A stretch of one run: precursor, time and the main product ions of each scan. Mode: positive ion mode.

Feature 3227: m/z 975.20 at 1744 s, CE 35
mz & RelativeIntensity \\
737.62 & 186 \\
738.26 & 181 \\
810.33 & 128 \\
826.94 & 332 \\
869.43 & 157 \\
871.58 & 643 \\
876.42 & 205 \\
886.77 & 321 \\
887.40 & 133 \\
892.80 & 248 \\
893.74 & 466 \\
900.18 & 158 \\
906.40 & 222 \\
907.21 & 274 \\
909.83 & 156 \\
919.08 & 306 \\
919.99 & 1000 \\
925.82 & 342 \\
929.15 & 406 \\
933.38 & 250 \\
935.43 & 439 \\
938.52 & 338 \\
941.45 & 154 \\
943.24 & 169 \\
943.93 & 231 \\
944.58 & 265 \\
948.25 & 167 \\
956.77 & 455 \\

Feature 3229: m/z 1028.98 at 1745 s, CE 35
mz & RelativeIntensity \\
747.53 & 221 \\
800.67 & 216 \\
813.70 & 292 \\
849.00 & 217 \\
913.76 & 252 \\
950.17 & 241 \\
955.34 & 302 \\
961.60 & 309 \\
965.86 & 207 \\
972.59 & 258 \\
984.29 & 220 \\
988.87 & 250 \\
989.51 & 250 \\
991.08 & 223 \\
991.98 & 463 \\
994.39 & 235 \\
999.26 & 227 \\
1000.28 & 290 \\
1000.98 & 399 \\
1003.35 & 223 \\
1004.51 & 350 \\
1006.25 & 438 \\
1007.28 & 260 \\
1008.23 & 319 \\
1010.74 & 380 \\
1011.91 & 765 \\
1012.69 & 1000 \\
1013.69 & 279 \\

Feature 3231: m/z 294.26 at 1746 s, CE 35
mz & RelativeIntensity \\
173.01 & 20 \\
248.99 & 1000 \\
249.99 & 84 \\

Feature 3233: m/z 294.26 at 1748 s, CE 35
mz & RelativeIntensity \\
173.06 & 22 \\
249.04 & 1000 \\
250.01 & 106 \\

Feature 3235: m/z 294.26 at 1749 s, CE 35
mz & RelativeIntensity \\
173.10 & 22 \\
249.03 & 1000 \\
250.11 & 105 \\

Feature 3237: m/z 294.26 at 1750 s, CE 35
mz & RelativeIntensity \\
173.01 & 19 \\
249.07 & 1000 \\
250.17 & 97 \\

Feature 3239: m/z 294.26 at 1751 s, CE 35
mz & RelativeIntensity \\
173.10 & 24 \\
249.06 & 1000 \\
250.07 & 111 \\

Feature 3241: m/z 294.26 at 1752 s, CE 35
mz & RelativeIntensity \\
173.03 & 24 \\
249.07 & 1000 \\
250.18 & 98 \\

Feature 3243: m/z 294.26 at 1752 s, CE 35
mz & RelativeIntensity \\
172.93 & 18 \\
249.02 & 1000 \\
250.12 & 104 \\

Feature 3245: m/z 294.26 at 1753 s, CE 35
mz & RelativeIntensity \\
173.04 & 23 \\
249.02 & 1000 \\
250.10 & 103 \\

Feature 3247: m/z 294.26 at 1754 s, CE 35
mz & RelativeIntensity \\
173.09 & 19 \\
249.01 & 1000 \\
250.05 & 101 \\

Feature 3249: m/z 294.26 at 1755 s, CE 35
mz & RelativeIntensity \\
173.04 & 27 \\
249.06 & 1000 \\
250.14 & 112 \\

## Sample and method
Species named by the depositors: Arabidopsis thaliana
Acquired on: LTQ-FT (Thermo Fisher Scientific)
Sample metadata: ecotype: T87; tissue: culture cell; organism: Arabidopsis thaliana
Dataset: Arabidopsis thaliana T87 culture cell metabolite analysis
